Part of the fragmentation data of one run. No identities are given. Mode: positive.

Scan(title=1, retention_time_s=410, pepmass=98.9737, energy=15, peaks=[(55.020, 100), (71.952, 70), (88.877, 53), (93.910, 57)])

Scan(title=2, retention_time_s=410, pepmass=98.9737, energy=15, peaks=[(52.961, 100)])

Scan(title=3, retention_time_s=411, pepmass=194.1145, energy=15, peaks=[(107.046, 68), (110.078, 12), (122.077, 11), (135.040, 100), (167.791, 31), (168.887, 23), (178.070, 26), (179.118, 42), (183.993, 20), (194.115, 13)])

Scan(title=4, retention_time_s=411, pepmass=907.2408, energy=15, peaks=[(147.064, 26), (221.082, 56), (281.043, 55), (341.011, 77), (342.011, 50), (355.064, 100), (356.059, 26), (429.082, 65), (430.079, 30), (907.241, 44)])

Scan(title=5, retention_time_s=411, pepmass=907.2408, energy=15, peaks=[(207.028, 28), (221.081, 61), (266.992, 25), (281.047, 100), (341.012, 42), (355.061, 70), (356.062, 35), (429.079, 49), (430.080, 40), (907.236, 37)])

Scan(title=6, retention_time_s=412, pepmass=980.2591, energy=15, peaks=[(207.030, 35), (221.080, 32), (281.045, 100), (341.011, 68), (342.015, 26), (355.065, 70), (356.063, 24), (429.078, 51), (431.077, 36), (980.255, 37)])

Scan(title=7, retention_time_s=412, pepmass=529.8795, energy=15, peaks=[(226.968, 86), (283.999, 52), (313.695, 89), (332.005, 55), (360.076, 100), (364.328, 69), (411.175, 55), (437.441, 63), (445.865, 92), (453.917, 88)])

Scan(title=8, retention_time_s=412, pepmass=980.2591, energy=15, peaks=[(207.027, 27), (221.081, 75), (222.082, 23), (281.045, 100), (341.012, 60), (355.062, 68), (429.075, 29), (429.083, 30), (503.105, 24), (980.251, 46)])

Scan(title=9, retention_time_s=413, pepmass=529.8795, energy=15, peaks=[(146.095, 51), (227.153, 100), (296.152, 43), (314.900, 73), (332.258, 68), (386.172, 52), (443.223, 77), (462.748, 50), (477.046, 45), (520.834, 47)])

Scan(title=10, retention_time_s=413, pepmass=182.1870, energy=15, peaks=[(50.983, 50), (100.064, 45), (114.078, 36), (119.057, 45), (139.176, 35), (149.028, 96), (154.080, 100), (159.188, 68), (160.911, 67), (182.186, 58)])

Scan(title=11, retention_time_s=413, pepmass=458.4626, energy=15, peaks=[(91.052, 4), (121.062, 4), (177.123, 4), (212.235, 18), (213.241, 4), (248.824, 5), (332.972, 4), (366.403, 46), (367.405, 20), (458.464, 100)])

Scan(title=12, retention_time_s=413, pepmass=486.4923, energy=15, peaks=[(109.071, 9), (136.063, 8), (212.231, 13), (240.261, 12), (334.123, 9), (394.431, 48), (395.435, 17), (416.201, 8), (443.736, 9), (486.495, 100)])

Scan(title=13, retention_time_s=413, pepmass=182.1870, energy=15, peaks=[(86.034, 12), (93.059, 11), (106.065, 60), (121.073, 18), (137.105, 38), (150.124, 14), (154.085, 74), (167.071, 36), (171.221, 11), (182.186, 100)])

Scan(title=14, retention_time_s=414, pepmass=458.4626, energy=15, peaks=[(201.830, 4), (212.233, 30), (212.823, 7), (213.238, 4), (224.139, 7), (320.114, 4), (333.108, 4), (366.403, 50), (367.404, 25), (458.465, 100)])

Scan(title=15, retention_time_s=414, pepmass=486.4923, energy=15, peaks=[(152.070, 7), (183.079, 12), (212.234, 20), (240.265, 19), (283.005, 9), (394.431, 53), (394.440, 19), (395.439, 15), (416.252, 9), (486.497, 100)])

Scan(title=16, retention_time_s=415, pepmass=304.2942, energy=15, peaks=[(91.053, 33), (92.055, 7), (110.094, 3), (163.962, 3), (197.047, 3), (206.958, 3), (212.232, 41), (213.237, 9), (260.160, 3), (304.293, 100)])

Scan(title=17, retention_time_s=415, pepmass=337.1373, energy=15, peaks=[(57.960, 7), (83.085, 14), (111.077, 7), (115.056, 8), (137.059, 6), (145.100, 8), (154.083, 100), (155.087, 11), (182.079, 38), (256.962, 12)])

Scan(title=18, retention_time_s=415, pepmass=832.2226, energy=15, peaks=[(147.064, 12), (207.028, 14), (221.080, 43), (222.082, 11), (266.995, 18), (281.045, 70), (355.062, 100), (356.064, 32), (357.064, 15), (832.221, 11)])

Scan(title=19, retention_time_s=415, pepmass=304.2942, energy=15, peaks=[(91.053, 50), (92.059, 4), (110.093, 3), (130.066, 3), (133.087, 4), (171.075, 4), (204.982, 3), (212.233, 87), (213.239, 6), (304.294, 100)])

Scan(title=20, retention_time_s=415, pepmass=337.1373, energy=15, peaks=[(137.057, 12), (154.083, 100), (155.087, 17), (178.071, 7), (182.078, 45), (183.083, 8), (218.135, 8), (233.042, 6), (256.961, 8), (279.960, 6)])

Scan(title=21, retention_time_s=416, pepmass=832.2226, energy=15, peaks=[(221.080, 31), (222.078, 19), (266.995, 20), (281.047, 50), (282.047, 15), (341.012, 13), (355.063, 100), (356.062, 33), (415.028, 16), (832.223, 35)])

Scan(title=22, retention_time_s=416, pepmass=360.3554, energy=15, peaks=[(83.966, 5), (91.053, 20), (147.156, 2), (150.090, 3), (163.071, 2), (212.124, 2), (268.294, 51), (269.299, 8), (288.119, 3), (360.354, 100)])

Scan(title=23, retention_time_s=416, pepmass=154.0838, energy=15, peaks=[(83.086, 40), (84.058, 37), (95.061, 100), (154.082, 78)])

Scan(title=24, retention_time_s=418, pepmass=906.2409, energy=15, peaks=[(207.028, 20), (221.077, 27), (221.082, 31), (281.047, 85), (341.010, 100), (342.011, 15), (355.063, 89), (429.080, 42), (430.081, 25), (906.238, 53)])

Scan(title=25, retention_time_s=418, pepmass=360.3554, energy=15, peaks=[(91.053, 18), (135.078, 3), (149.095, 2), (163.073, 2), (194.118, 3), (244.112, 2), (268.295, 32), (269.299, 15), (270.304, 3), (360.355, 100)])

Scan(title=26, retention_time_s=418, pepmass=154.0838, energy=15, peaks=[(81.056, 64), (84.080, 47), (110.070, 100), (121.037, 53), (138.072, 52)])

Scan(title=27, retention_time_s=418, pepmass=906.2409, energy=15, peaks=[(221.080, 63), (281.043, 60), (341.012, 100), (355.061, 93), (356.063, 32), (429.080, 78), (430.075, 25), (430.086, 22), (431.081, 25), (906.236, 70)])

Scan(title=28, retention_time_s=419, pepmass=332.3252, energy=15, peaks=[(91.053, 26), (92.056, 1), (240.264, 52), (241.267, 9), (332.325, 100)])

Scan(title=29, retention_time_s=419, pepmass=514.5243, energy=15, peaks=[(91.054, 4), (141.055, 4), (240.265, 23), (241.271, 8), (272.339, 4), (313.856, 4), (422.465, 41), (423.470, 7), (432.138, 4), (514.523, 100)])

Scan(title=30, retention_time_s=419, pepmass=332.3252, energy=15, peaks=[(91.053, 18), (92.055, 1), (240.264, 37), (241.267, 8), (332.325, 100)])

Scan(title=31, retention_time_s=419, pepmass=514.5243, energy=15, peaks=[(240.264, 30), (242.273, 3), (422.247, 4), (422.457, 8), (422.468, 34), (423.465, 6), (453.181, 5), (471.245, 4), (474.865, 4), (514.526, 100)])

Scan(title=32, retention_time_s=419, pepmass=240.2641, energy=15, peaks=[(119.084, 14), (122.101, 13), (138.090, 13), (142.076, 12), (151.069, 13), (152.106, 12), (163.057, 13), (180.094, 12), (183.968, 14), (240.263, 100)])

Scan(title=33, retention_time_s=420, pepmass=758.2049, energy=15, peaks=[(147.062, 37), (207.028, 28), (221.082, 32), (266.994, 25), (281.045, 100), (282.045, 30), (282.053, 21), (341.010, 35), (415.028, 20), (758.207, 49)])

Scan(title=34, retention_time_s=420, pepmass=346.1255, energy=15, peaks=[(79.053, 61), (91.052, 100), (135.041, 45), (163.071, 94), (186.970, 46), (205.986, 46), (211.202, 86), (227.221, 54), (291.133, 41), (314.209, 41)])

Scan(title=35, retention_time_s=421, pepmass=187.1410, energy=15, peaks=[(78.983, 63), (93.055, 34), (98.057, 78), (104.945, 44), (106.066, 34), (124.106, 31), (124.110, 100), (127.018, 43), (143.119, 44), (145.017, 52)])

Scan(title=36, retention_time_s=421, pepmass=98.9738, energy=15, peaks=[(53.970, 49), (68.998, 92), (76.048, 36), (80.076, 56), (81.058, 100), (84.956, 49), (96.127, 38)])

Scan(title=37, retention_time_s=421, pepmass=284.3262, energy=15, peaks=[(83.084, 20), (86.984, 18), (107.048, 22), (116.929, 15), (137.105, 19), (148.925, 15), (180.778, 16), (186.114, 17), (187.920, 18), (284.325, 100)])

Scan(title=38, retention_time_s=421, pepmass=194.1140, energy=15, peaks=[(95.035, 76), (107.047, 77), (107.060, 57), (108.049, 33), (135.042, 100), (135.088, 41), (136.043, 17), (152.090, 19), (167.071, 30), (194.112, 22)])

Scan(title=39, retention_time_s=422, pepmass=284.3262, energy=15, peaks=[(119.072, 11), (176.077, 8), (179.961, 8), (185.040, 13), (186.970, 8), (191.138, 10), (234.220, 18), (252.994, 8), (259.101, 10), (284.323, 100)])

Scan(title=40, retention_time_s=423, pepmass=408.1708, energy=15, peaks=[(60.932, 54), (135.080, 73), (152.105, 40), (163.073, 68), (180.096, 78), (180.101, 86), (208.095, 75), (226.104, 39), (253.112, 100), (255.051, 36)])

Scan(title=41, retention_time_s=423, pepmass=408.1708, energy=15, peaks=[(119.068, 21), (135.078, 25), (165.088, 18), (180.100, 100), (208.091, 57), (209.101, 18), (244.092, 24), (253.112, 49), (306.085, 20), (392.139, 18)])

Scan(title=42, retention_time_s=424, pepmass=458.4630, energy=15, peaks=[(193.181, 5), (212.233, 25), (216.095, 6), (262.097, 5), (318.104, 6), (366.403, 46), (367.407, 18), (401.138, 7), (410.277, 6), (458.463, 100)])

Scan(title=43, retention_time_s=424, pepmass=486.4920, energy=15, peaks=[(83.084, 10), (91.053, 14), (228.091, 11), (240.265, 32), (245.226, 9), (394.427, 29), (394.439, 18), (395.438, 12), (486.487, 35), (486.496, 100)])

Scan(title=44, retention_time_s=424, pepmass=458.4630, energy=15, peaks=[(147.065, 5), (170.093, 3), (212.227, 8), (212.235, 22), (216.136, 6), (328.116, 4), (366.400, 38), (368.408, 4), (452.800, 3), (458.462, 100)])

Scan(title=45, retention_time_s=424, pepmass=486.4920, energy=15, peaks=[(121.026, 6), (131.085, 10), (212.233, 13), (247.038, 6), (249.024, 7), (331.145, 6), (394.435, 24), (395.433, 8), (454.106, 5), (486.493, 100)])

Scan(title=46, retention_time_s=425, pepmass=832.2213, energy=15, peaks=[(73.047, 35), (221.080, 60), (266.997, 30), (281.045, 96), (282.047, 24), (341.012, 49), (355.063, 100), (356.060, 57), (832.218, 34), (832.233, 38)])

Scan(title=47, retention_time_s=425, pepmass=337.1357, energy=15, peaks=[(84.079, 7), (93.070, 3), (98.059, 4), (109.065, 3), (126.089, 3), (137.057, 4), (154.083, 100), (182.077, 26), (266.908, 5), (303.197, 4)])

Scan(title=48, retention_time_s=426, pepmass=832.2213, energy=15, peaks=[(221.081, 31), (266.994, 14), (281.046, 52), (282.046, 16), (341.010, 21), (355.064, 100), (356.064, 23), (357.062, 24), (415.032, 16), (832.234, 14)])

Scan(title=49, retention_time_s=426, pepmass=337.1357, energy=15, peaks=[(81.068, 6), (98.059, 5), (98.973, 7), (126.087, 7), (137.058, 24), (154.083, 100), (155.089, 10), (161.092, 5), (182.076, 27), (182.080, 12)])

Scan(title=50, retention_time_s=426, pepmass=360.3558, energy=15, peaks=[(79.052, 3), (91.053, 13), (95.084, 2), (98.108, 2), (101.007, 2), (150.090, 2), (268.296, 37), (269.297, 9), (342.793, 2), (360.356, 100)])

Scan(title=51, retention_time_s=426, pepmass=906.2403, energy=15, peaks=[(207.028, 20), (221.081, 46), (266.997, 21), (281.044, 73), (341.012, 43), (355.061, 100), (356.061, 18), (429.081, 69), (430.079, 37), (906.243, 47)])

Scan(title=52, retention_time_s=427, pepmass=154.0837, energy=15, peaks=[(62.501, 38), (82.073, 100), (98.490, 26), (154.083, 68)])

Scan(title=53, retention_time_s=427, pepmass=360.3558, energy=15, peaks=[(91.053, 9), (105.070, 2), (107.085, 2), (109.098, 2), (153.094, 2), (155.054, 3), (226.112, 2), (268.295, 53), (269.300, 7), (360.355, 100)])

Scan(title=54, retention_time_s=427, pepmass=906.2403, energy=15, peaks=[(207.025, 23), (221.082, 63), (281.046, 68), (341.011, 80), (355.061, 100), (356.059, 18), (429.077, 64), (429.087, 22), (430.083, 23), (906.245, 45)])

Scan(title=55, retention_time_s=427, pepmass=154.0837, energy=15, peaks=[(62.041, 54), (115.052, 100), (127.072, 50), (154.081, 37)])

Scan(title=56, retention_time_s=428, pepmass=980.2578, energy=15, peaks=[(207.029, 39), (221.081, 82), (281.045, 100), (282.046, 42), (342.009, 29), (355.065, 46), (356.063, 40), (429.081, 67), (503.094, 37), (980.258, 73)])

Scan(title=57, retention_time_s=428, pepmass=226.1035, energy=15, peaks=[(80.054, 53), (90.046, 33), (108.990, 37), (110.096, 59), (167.059, 66), (169.096, 41), (173.044, 33), (188.098, 51), (210.089, 100), (210.096, 71)])

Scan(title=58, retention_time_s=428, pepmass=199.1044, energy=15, peaks=[(70.064, 69), (132.049, 79), (135.091, 69), (140.968, 100), (154.079, 64), (163.922, 79), (182.064, 62), (183.009, 72), (183.971, 90), (185.057, 69)])

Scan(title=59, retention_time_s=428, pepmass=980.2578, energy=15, peaks=[(147.064, 19), (207.029, 21), (221.079, 33), (221.084, 25), (281.045, 100), (341.013, 36), (355.062, 58), (415.028, 18), (429.082, 52), (503.103, 18)])

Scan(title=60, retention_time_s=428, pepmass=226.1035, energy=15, peaks=[(91.053, 23), (93.064, 46), (108.079, 100), (130.071, 21), (130.945, 36), (135.077, 37), (148.086, 20), (152.105, 37), (153.069, 31), (189.087, 36)])

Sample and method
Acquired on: Waters SYNAPT G2-S
